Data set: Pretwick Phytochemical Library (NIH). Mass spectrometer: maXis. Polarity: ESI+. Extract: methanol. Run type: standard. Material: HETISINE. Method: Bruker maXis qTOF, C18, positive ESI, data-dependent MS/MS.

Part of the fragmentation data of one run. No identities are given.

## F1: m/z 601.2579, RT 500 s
strong (>30%): 145.1385 154.0692 156.9856 164.9804 173.0235 175.1295 179.0022 197.0061 212.9879 213.9970 226.9500 229.0008 299.1379 302.2267 329.2647 343.1350 357.1448 372.6748 435.2180 437.2383 437.8711 439.2257 441.2874 445.2485 455.9880 497.8740 505.3358 552.3525 564.3541 598.3925 598.9003 599.1243 599.4125 599.4557 599.5395 599.6730

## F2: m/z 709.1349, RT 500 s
strong (>30%): 705.5028 706.5273 707.1689
medium (5-30%): 192.9222 195.0762 216.9289 226.9543 242.9252 265.9648 270.9738 273.1075 282.0436 311.3108 327.0725 345.1250 371.1434 387.2148 403.1784 418.1086 454.5315 465.3216 513.3807 520.2944 527.8257 555.1907 565.4327 593.4046 621.4158 662.4526 677.9562 694.3537 703.7926 705.4409 706.7843 707.3376 707.4889

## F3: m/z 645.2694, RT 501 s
strong (>30%): 118.9965 121.0135 122.0128 133.0964 134.9974 137.0040 137.0214 139.0020 139.0276 152.9965 155.0045 159.0170 171.0083 200.8785 211.0664 305.2062 317.2029 374.2942 375.3037 385.2236 391.3018 413.2878 439.1465 475.2981 488.3146 561.4784 575.4818 587.4141 588.4354 603.3897 609.3837 626.6810 638.9875 642.4189 642.9186 643.4695

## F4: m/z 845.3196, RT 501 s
strong (>30%): 145.0690 158.9679 161.0969 181.9425 200.1147 207.1005 217.0814 219.1796 220.1784 233.0862 236.0991 245.9747 254.1511 279.0878 294.9394 295.1753 297.0954 369.8945 371.9235 379.1809 391.1683 458.1880 491.2260 563.3475 621.3522 622.3708 660.0369 673.4612 692.3816 733.4766 735.4945 786.6013 814.5693 842.5754 842.6308 843.5843

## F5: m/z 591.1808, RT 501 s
strong (>30%): 121.0649 123.1167 129.0881 139.0755 151.0456 166.1041 185.0835 193.0522 211.0637 213.0808 221.0179 226.9453 233.7507 258.1455 264.3120 282.3011 306.2119 309.3292 323.0608 335.3307 432.8546 433.2025 451.2574 479.2571 481.2735 530.8250 536.4479 537.3334 544.3874 548.3883 554.2673 587.5453 588.4009 588.5251 589.0198 589.3999

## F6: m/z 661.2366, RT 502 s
strong (>30%): 179.0686 197.0842 207.0616 225.0752 437.2113 549.3362 659.4440
medium (5-30%): 129.9950 134.9997 137.1310 141.0248 151.0740 152.0796 157.1578 167.0674 184.8859 206.9919 220.1400 226.0793 234.1648 241.1448 255.9788 275.8377 325.1102 326.0906 326.1198 378.2077 391.9442 420.2194 429.3091 473.2981 550.2941 552.3412 597.1676 601.4420 604.6761

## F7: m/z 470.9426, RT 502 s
strong (>30%): 116.0513 172.1147 174.1117 469.3827
medium (5-30%): 117.0582 141.0177 164.1400 173.1207 184.9752 186.8313 199.0772 207.9724 218.0807 221.9984 226.9453 233.7690 268.0299 286.0470 293.0761 305.1784 360.3377 386.1734 400.0315 469.2281 469.3247 469.4307

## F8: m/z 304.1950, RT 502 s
strong (>30%): 142.9719 177.9352 212.2366 213.2494 230.0984 248.1458 249.1312 258.0944 272.1282 275.1506 277.1681 302.1714 302.2821
medium (5-30%): 212.1956 212.9501 213.0489 288.1733 301.7045
weak (<5%): 157.9297 211.7986

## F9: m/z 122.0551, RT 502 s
strong (>30%): 106.0674 107.0738
medium (5-30%): 101.8545 101.9368 103.9562

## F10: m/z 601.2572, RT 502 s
strong (>30%): 135.0090 178.9987 180.9800 194.9900 210.9942 215.0201 322.1599 365.2355 485.3987 506.0967 598.3929 598.8926 599.4150 599.4561
medium (5-30%): 99.9811 129.9897 219.0340 226.9638 227.9509 231.9953 265.0665 268.8745 280.7316 366.2365 397.3530 398.2224 412.2325 429.2720 545.3909 563.8672 589.0922 592.6627 594.6121 598.2867 598.6254 599.6019

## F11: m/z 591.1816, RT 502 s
strong (>30%): 122.0941 162.0177 193.0462 194.0629 209.0818 211.0549 213.0663 216.8363 227.0293 236.9812 242.2866 270.1357 286.1463 309.1190 313.1642 371.1592 373.1822 405.1836 420.8683 435.0935 473.3154 479.2608 480.2557 481.2674 487.3739 533.3821 535.3237 542.4156 569.3676 587.5137 588.5439 588.8362 589.0391 589.4191 589.4884 589.5634

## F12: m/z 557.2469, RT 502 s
strong (>30%): 149.0173 177.1078 184.8920 185.8882 205.0522 226.9513 265.9518 284.2741 284.8147 290.2787 293.0318 296.8463 312.2808 312.3054 343.7473 355.1804 357.1410 370.2352 411.4327 412.2527 419.1470 431.7952 473.3674 476.8987 477.1161 514.6035 525.2591 526.4868 553.8784 554.1407 554.3640 554.8755 555.3527 555.3830 555.4205 557.2419

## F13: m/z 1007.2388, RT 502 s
strong (>30%): 939.5879 940.5947 941.5856
medium (5-30%): 158.9679 207.1237 219.1283 226.9506 243.9410 252.8772 273.1010 302.0641 306.1353 313.1018 320.1198 349.1275 360.3490 366.1908 369.2173 377.1055 452.1118 515.0415 519.0920 547.2471 661.4604 787.8110 830.3341 892.5359 927.1135 938.6030 991.0216 1003.2362 1003.6492 1003.6750 1004.6397 1005.2413 1005.6649

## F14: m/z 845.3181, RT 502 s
strong (>30%): 99.9114 121.0298 135.0062 158.0998 207.0972 216.0843 220.1400 220.2020 235.0951 245.9092 249.0935 265.0762 265.9616 280.0938 301.1551 311.2968 346.1692 373.1976 446.1898 446.2949 506.2669 561.3260 561.3377 621.3654 673.4494 733.4820 765.4536 778.0209 779.5781 785.5823 786.5568 788.6068 808.0161 842.5692 842.6336 843.5988

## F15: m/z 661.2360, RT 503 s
strong (>30%): 225.0738 549.3417 659.4698
medium (5-30%): 105.0712 122.0655 125.0943 135.0783 137.0074 151.0740 179.0724 180.0627 197.0816 207.0632 219.1311 226.0801 247.0495 270.8655 281.0850 307.0796 320.2728 327.1444 346.2054 377.2377 437.2135 438.1917 438.2309 439.2171 489.3138 490.3792 548.6677 550.3370 551.3415 576.3937 601.4326 602.4422 658.3963

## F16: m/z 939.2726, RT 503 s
strong (>30%): 126.0735 147.0775 164.0353 187.1143 205.1177 217.1052 219.1711 220.1754 226.9463 256.1765 265.9663 270.9868 283.2711 294.9427 301.1792 334.9699 355.0826 360.9952 392.1371 411.2267 420.9824 447.4516 464.8826 473.3455 481.4469 496.8928 583.8624 591.3694 612.4727 639.4250 640.4370 681.5934 829.5768 873.6332 879.6556 937.6431

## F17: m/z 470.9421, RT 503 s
strong (>30%): 172.1127 469.3849
medium (5-30%): 96.9202 116.0517 117.0582 123.1188 128.1473 129.9874 133.8735 159.8236 176.0314 184.8885 204.0905 253.7799 289.8819 295.8868 295.9895 320.0057 331.2574 380.1813 400.2383 417.2623 421.1744 427.1219 437.1216 453.3354 455.2274 463.2586 468.5340

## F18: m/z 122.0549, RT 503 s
strong (>30%): 99.0399 103.1258 106.0674 107.0715 115.0236

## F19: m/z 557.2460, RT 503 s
strong (>30%): 109.0642 135.0043 137.0913 158.9643 184.8912 197.9806 203.0506 218.9191 226.9458 242.0511 317.2134 342.2616 369.3930 372.1677 373.2243 374.1823 383.1792 398.3572 405.2029 412.8346 428.0767 429.2635 446.2610 485.3370 525.3273 532.3299 553.6299 553.8735 554.6278 554.8698 555.3797

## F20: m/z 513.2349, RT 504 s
strong (>30%): 122.0963 134.9997 136.0052 158.9649 240.0086 252.0549 267.8018 286.2135 302.0882 316.7952 319.0735 345.2765 366.1144 366.8574 371.1613 414.2795 428.7564 436.4561 439.9474 442.1627 468.3095 469.3442 473.7737 476.3988 476.4336 477.7247 482.2202 510.8537 511.3396 513.2316

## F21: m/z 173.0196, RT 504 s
strong (>30%): 157.0903 158.0954 159.0943
medium (5-30%): 143.0718 145.0709 154.0691 156.0829 158.9066 160.1005

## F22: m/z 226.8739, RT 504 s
strong (>30%): 105.0671 116.9678 154.0766 159.1073 168.0695 170.0752 183.0959 185.1109 195.0872 197.1180 199.1192 200.1231 209.0328 209.1081 210.1095 211.1212 213.1330 225.1398
medium (5-30%): 141.0696 155.0564 181.0923

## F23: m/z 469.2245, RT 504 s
strong (>30%): 116.0539 172.1133
medium (5-30%): 108.9935 110.1017 123.1034 129.9420 133.0206 136.9841 173.1232 174.0381 197.9778 208.0670 225.9987 232.0345 258.9615 267.2321 275.7913 286.0268 305.9297 311.0895 311.1843 317.2807 335.4035 358.1759 361.8995 372.2752 433.6995 436.1567 436.8803 443.2599 452.2978 466.1074 466.3051 466.4254

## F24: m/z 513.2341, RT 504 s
strong (>30%): 107.9653 115.0214 120.8547 128.9524 141.0720 147.9501 148.9225 158.9651 159.9268 172.1178 177.0971 184.8885 226.9495 333.0639 338.3661 371.1570 390.7195 408.7724 413.2553 415.4105 488.2000 510.3590 510.4084 511.3261 511.3931
medium (5-30%): 250.8776 265.9258 286.0317 317.1141 336.7973 336.8229 342.2653 379.1614 405.6798 506.4995 509.3613

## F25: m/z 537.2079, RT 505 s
strong (>30%): 145.0234 174.0381 185.0265 197.9677 223.0404 226.9482 227.1102 232.0649 250.8997 267.0434 282.2909 283.2782 284.3277 287.8455 295.0931 298.3432 311.2966 319.1411 335.1520 354.8389 356.0885 390.4363 426.2175 446.2769 447.3338 468.3789 496.2807 533.1384 533.3084 534.3728 534.4397 535.3314

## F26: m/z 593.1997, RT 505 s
strong (>30%): 162.9106 177.0521 193.0521 213.0723 231.0140 282.2879 306.1807 343.1422 369.1483 533.3831 589.3577 590.4191 591.3766
medium (5-30%): 121.0636 121.8589 133.0068 151.0333 171.0603 183.0609 184.8884 211.0540 286.8199 311.3142 368.3682 391.1878 418.2142 421.2521 423.2068 481.3028 507.2165 533.5291 545.3488 545.3860 564.9734 590.4647 590.5275

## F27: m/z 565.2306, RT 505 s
strong (>30%): 563.3729
medium (5-30%): 107.9633 123.0504 129.1446 140.9515 155.9648 158.9675 169.9532 173.0770 186.8884 209.8767 226.9549 245.1793 250.1374 277.1150 282.2943 283.2878 330.1608 359.1409 360.8742 407.2448 471.0965 483.2216 487.4527 521.3206 525.3273 531.6138 532.3528 534.3523 540.3500 540.9330 541.1830 544.3640 562.3945 562.4973 562.8970

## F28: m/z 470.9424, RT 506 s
strong (>30%): 116.0544 172.1141 469.3849
medium (5-30%): 117.0544 125.9262 128.9571 129.9921 135.0048 138.1398 143.9518 173.1206 174.1118 184.8969 186.2308 204.1130 216.0986 240.9998 253.9832 260.9418 264.8853 267.2101 276.0496 295.0286 305.1266 344.2423 344.3826 352.1714 367.0949 371.4007 413.3409 427.3036 429.3260 434.2931 469.2372 469.3166

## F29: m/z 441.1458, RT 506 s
strong (>30%): 97.0712 131.0836 147.9165 163.1014 167.1062 174.0935 296.1544 315.1543 315.1789 324.8091 357.3069
medium (5-30%): 212.0828 311.2936 372.1222 439.4973

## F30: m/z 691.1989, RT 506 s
strong (>30%): 187.0737 205.0838 223.0989 226.9482 235.0857 251.0913 252.0900 269.1029 279.1634 307.1575 308.1438 325.1666 465.2531 519.2935 627.9079 631.4225 632.4350 684.5386 687.4656 688.4766 689.5228
medium (5-30%): 105.0713 127.0723 133.0690 158.9620 161.0996 180.8784 207.0952 311.3006 369.1909 404.2106 407.1613 576.3447 620.8906 659.9660 660.8662
